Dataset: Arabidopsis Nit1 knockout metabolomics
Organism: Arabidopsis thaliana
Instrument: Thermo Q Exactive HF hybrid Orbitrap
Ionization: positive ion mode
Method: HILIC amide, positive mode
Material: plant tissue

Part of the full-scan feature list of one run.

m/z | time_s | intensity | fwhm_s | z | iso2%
219.1050 | 73 | 1.3e6 | 2 | - | -
145.5780 | 73 | 1.2e6 | 4 | - | -
571.9306 | 73 | 9.8e5 | 2 | - | -
146.5515 | 73 | 9.6e5 | 4 | - | -
243.0744 | 73 | 9.1e5 | 2 | - | -
259.0482 | 73 | 8.7e5 | 2 | - | -
150.0584 | 73 | 6.2e5 | 1 | - | -
147.0605 | 74 | 4.4e6 | 3 | - | -
63.9982 | 74 | 2.8e6 | 3 | - | -
65.0059 | 74 | 2.2e6 | 2 | - | -
145.1200 | 74 | 1.9e6 | 3 | - | -
143.9506 | 74 | 1.7e6 | 3 | - | -
81.0336 | 74 | 1.6e6 | 3 | - | -
75.0264 | 74 | 1.6e6 | 3 | - | -
148.2232 | 74 | 1.5e6 | 2 | - | -
447.3472 | 74 | 1.1e6 | 1 | - | -
82.0652 | 74 | 2.4e6 | 3 | - | -
85.0108 | 74 | 2.2e6 | 3 | - | -
61.0109 | 74 | 5.1e6 | 3 | - | -
191.1214 | 75 | 5.2e6 | 4 | 1 | -
130.0653 | 75 | 4.3e6 | 1 | - | -
593.9440 | 75 | 8.0e5 | 1 | - | -
320.1418 | 75 | 1.7e6 | 2 | - | -
149.0743 | 75 | 1.2e6 | 3 | - | -
158.0602 | 76 | 1.6e6 | 2 | - | -
135.1016 | 76 | 1.1e6 | 2 | - | -
349.1662 | 76 | 7.3e5 | 1 | - | -
117.0911 | 76 | 7.0e5 | 2 | - | -
482.1923 | 76 | 5.7e5 | 2 | - | -
465.1663 | 76 | 2.4e6 | 2 | 1 | -
152.1283 | 76 | 1.7e6 | 2 | - | -
188.0708 | 76 | 1.0e6 | 2 | - | -
250.1553 | 76 | 8.2e5 | 2 | - | -
243.0535 | 76 | 7.3e5 | 2 | - | -
380.1102 | 76 | 2.5e6 | 2 | 1 | -
613.4832 | 76 | 1.7e6 | 2 | - | -
615.4559 | 76 | 1.7e6 | 2 | 2 | -
92.0370 | 76 | 1.5e6 | 2 | - | -
206.0950 | 76 | 9.1e5 | 2 | - | -
536.3905 | 76 | 5.6e5 | 2 | - | -
227.0793 | 76 | 5.4e5 | 2 | - | -
118.0653 | 77 | 1.9e6 | 9 | - | -
512.1557 | 77 | 1.8e6 | 2 | 1 | -
334.1045 | 77 | 1.7e6 | 3 | - | -
335.2584 | 77 | 1.1e6 | 2 | 1 | -
435.1555 | 77 | 9.4e5 | 4 | 1 | -
225.1852 | 77 | 6.6e5 | 2 | - | -
149.0632 | 77 | 5.0e6 | 2 | 1 | 4
637.4686 | 77 | 1.4e6 | 2 | 2 | -
785.4609 | 77 | 1.4e6 | 3 | 1 | 23
769.4867 | 77 | 1.3e6 | 4 | 1 | 15
84.9459 | 77 | 1.1e6 | 2 | - | -
138.0551 | 77 | 1.1e6 | 2 | - | -
601.4401 | 77 | 7.6e5 | 2 | 2 | -
307.2270 | 77 | 7.6e5 | 2 | - | -
166.0500 | 78 | 7.4e5 | 2 | - | -
103.0868 | 78 | 5.9e5 | 2 | - | -
102.1279 | 78 | 3.9e6 | 5 | - | -
259.1478 | 78 | 1.2e6 | 2 | 1 | -
74.0602 | 78 | 6.4e5 | 3 | - | -
623.4535 | 78 | 5.7e5 | 2 | 2 | -
191.0817 | 79 | 4.1e6 | 2 | 1 | -
227.1756 | 79 | 3.4e6 | 2 | 1 | -
218.1212 | 79 | 1.3e6 | 2 | - | -
659.4821 | 79 | 1.1e6 | 2 | 2 | -
361.1034 | 79 | 7.6e5 | 2 | 1 | -
172.0970 | 79 | 7.0e5 | 2 | - | -
542.1665 | 79 | 1.9e6 | 2 | 1 | -
681.4955 | 79 | 1.2e6 | 2 | - | -
166.0977 | 79 | 6.7e5 | 4 | - | -
84.0445 | 79 | 6.3e5 | 10 | - | -
559.1932 | 79 | 5.7e5 | 2 | - | -
162.0762 | 79 | 5.4e5 | 3 | - | -
230.1754 | 80 | 5.0e6 | 2 | 1 | -
212.1649 | 80 | 3.7e6 | 2 | 1 | -
436.1729 | 80 | 1.9e6 | 2 | 1 | -
92.0370 | 80 | 1.1e6 | 2 | - | -
383.0978 | 80 | 2.4e6 | 2 | 1 | -
405.0796 | 80 | 2.3e6 | 2 | - | -
100.0289 | 80 | 1.2e6 | 2 | - | -
100.0310 | 80 | 7.2e5 | 2 | - | -
102.0551 | 80 | 6.0e5 | 5 | - | -
209.1176 | 81 | 1.3e6 | 2 | - | -
374.0642 | 81 | 3.6e6 | 2 | - | -
378.1301 | 81 | 3.6e6 | 3 | 1 | -
406.1623 | 81 | 3.5e6 | 2 | 1 | -
381.1659 | 81 | 2.3e6 | 2 | 1 | -
198.1491 | 81 | 2.0e6 | 2 | - | -
84.0252 | 81 | 1.1e6 | 2 | - | -
304.0828 | 81 | 1.1e6 | 2 | - | -
305.0902 | 81 | 6.8e5 | 2 | - | -
117.0575 | 81 | 6.5e5 | 2 | - | -
71.0493 | 81 | 6.4e5 | 2 | - | -
135.0476 | 82 | 3.1e6 | 2 | - | -
495.1763 | 82 | 1.6e6 | 1 | 1 | -
380.1609 | 82 | 1.4e6 | 2 | - | -
218.1213 | 82 | 1.3e6 | 2 | - | -
222.0985 | 82 | 1.1e6 | 1 | - | -
184.1334 | 82 | 1.0e6 | 2 | - | -
202.1440 | 82 | 9.7e5 | 2 | - | -
289.1338 | 82 | 5.9e5 | 3 | - | -
142.1228 | 82 | 4.3e6 | 2 | - | -
180.0691 | 82 | 3.9e6 | 1 | - | -
482.1928 | 82 | 3.6e6 | 2 | 1 | -
237.0873 | 82 | 3.4e6 | 2 | - | -
124.1123 | 82 | 1.8e6 | 2 | - | -
153.0911 | 82 | 1.5e6 | 2 | - | -
468.1772 | 82 | 1.3e6 | 2 | - | -
152.1071 | 82 | 1.2e6 | 2 | - | -
165.1124 | 82 | 1.1e6 | 2 | - | -
219.0767 | 82 | 1.1e6 | 2 | - | -
107.0856 | 82 | 9.4e5 | 2 | - | -
125.0963 | 82 | 8.8e5 | 2 | - | -
400.1071 | 82 | 8.2e5 | 1 | - | -
96.0445 | 82 | 7.9e5 | 3 | - | -
210.1103 | 82 | 7.6e5 | 2 | - | -
203.1103 | 82 | 7.4e5 | 2 | - | -
334.0925 | 82 | 7.2e5 | 2 | - | -
176.0707 | 82 | 7.2e5 | 2 | - | -
220.1083 | 82 | 6.4e5 | 3 | - | -
245.1385 | 82 | 5.6e5 | 1 | - | -
350.1504 | 82 | 5.1e6 | 2 | - | -
335.1605 | 82 | 4.6e6 | 1 | 1 | -
344.0536 | 82 | 3.4e6 | 2 | - | -
80.7792 | 82 | 2.5e6 | 1 | - | -
550.6293 | 82 | 2.5e6 | 2 | 1 | -
351.1548 | 82 | 2.2e6 | 2 | - | -
80.7807 | 82 | 1.8e6 | 1 | - | -
137.0599 | 82 | 1.2e6 | 2 | - | -
328.0796 | 82 | 1.2e6 | 2 | - | -
182.0815 | 82 | 8.8e5 | 1 | - | -
303.1233 | 82 | 6.5e5 | 2 | - | -
333.1340 | 82 | 6.5e5 | 2 | - | -
148.0251 | 83 | 3.0e6 | 1 | - | -
156.1021 | 83 | 3.0e6 | 2 | - | -
174.1128 | 83 | 1.9e6 | 2 | - | -
335.1004 | 83 | 1.8e6 | 1 | - | -
84.0251 | 83 | 1.3e6 | 2 | - | -
320.1397 | 83 | 1.2e6 | 2 | - | -
219.0590 | 83 | 1.0e6 | 2 | - | -
364.1147 | 83 | 8.3e5 | 2 | - | -
84.0268 | 83 | 8.3e5 | 3 | - | -
128.1071 | 83 | 7.9e5 | 2 | - | -
88.2817 | 83 | 7.6e5 | 2 | - | -
139.0755 | 83 | 7.6e5 | 2 | - | -
214.1021 | 83 | 6.8e5 | 8 | - | -
374.0642 | 83 | 5.2e6 | 2 | 1 | -
102.1279 | 83 | 5.1e6 | 7 | - | -
86.0602 | 83 | 4.3e6 | 2 | - | -
358.0901 | 83 | 1.7e6 | 2 | 1 | -
688.2359 | 83 | 1.6e6 | 1 | - | -
60.0447 | 83 | 1.5e6 | 2 | - | -
253.0647 | 83 | 5.5e5 | 2 | - | -
386.1086 | 84 | 2.1e6 | 2 | 1 | -
194.0671 | 84 | 1.8e6 | 1 | - | -
358.2229 | 84 | 1.6e6 | 2 | - | -
101.0792 | 84 | 1.3e6 | 2 | - | -
122.0966 | 84 | 8.6e5 | 21 | - | -
124.0871 | 84 | 7.8e5 | 36 | - | -
108.0809 | 84 | 6.0e5 | 1 | - | -
104.0707 | 84 | 5.9e5 | 2 | - | -
451.1506 | 84 | 5.9e5 | 2 | - | -
579.5352 | 84 | 5.6e5 | 8 | 1 | -
162.0585 | 84 | 3.3e6 | 2 | - | -
540.1800 | 84 | 1.0e6 | 2 | - | -
668.6193 | 84 | 1.0e6 | 2 | 1 | -
539.1727 | 84 | 8.6e5 | 2 | - | -
176.0743 | 84 | 6.3e5 | 2 | - | -
510.1696 | 84 | 6.2e5 | 2 | 1 | -
212.1495 | 85 | 4.8e6 | 2 | 1 | -
593.1869 | 85 | 2.1e6 | 2 | 1 | 8
326.3784 | 85 | 1.7e6 | 2 | - | -
189.0483 | 85 | 1.2e6 | 2 | - | -
63.9069 | 85 | 1.1e6 | 2 | - | -
631.1430 | 85 | 1.1e6 | 4 | 1 | 11
133.0860 | 85 | 9.4e5 | 2 | - | -
640.5881 | 85 | 8.0e5 | 2 | 1 | -
147.0442 | 85 | 6.7e5 | 2 | - | -
91.0544 | 85 | 6.2e5 | 3 | - | -
177.1123 | 85 | 6.0e5 | 2 | - | -
223.0539 | 85 | 5.4e5 | 2 | - | -
377.1572 | 85 | 3.0e6 | 2 | 1 | -
207.0654 | 85 | 2.9e6 | 5 | 1 | -
214.1803 | 85 | 6.6e5 | 2 | - | -
232.1911 | 85 | 5.7e5 | 2 | - | -
374.1449 | 86 | 2.4e6 | 4 | 1 | -
283.1754 | 86 | 2.0e6 | 2 | 1 | -
88.0758 | 87 | 4.0e6 | 8 | - | -
571.4726 | 87 | 1.8e6 | 9 | 1 | -
760.5129 | 87 | 1.6e6 | 15 | 1 | -
573.4885 | 87 | 7.8e5 | 17 | 1 | -
762.5275 | 87 | 7.5e5 | 18 | - | -
344.2283 | 88 | 4.9e6 | 4 | 1 | 2
72.0445 | 88 | 8.1e5 | 3 | - | -
368.4253 | 88 | 5.9e5 | 3 | 1 | -
279.1376 | 88 | 1.8e6 | 4 | 1 | -
149.0745 | 88 | 1.3e6 | 4 | - | -
463.1592 | 88 | 3.9e6 | 3 | 1 | 7
162.0550 | 88 | 2.8e6 | 4 | 1 | -
441.1772 | 88 | 2.2e6 | 3 | 1 | -
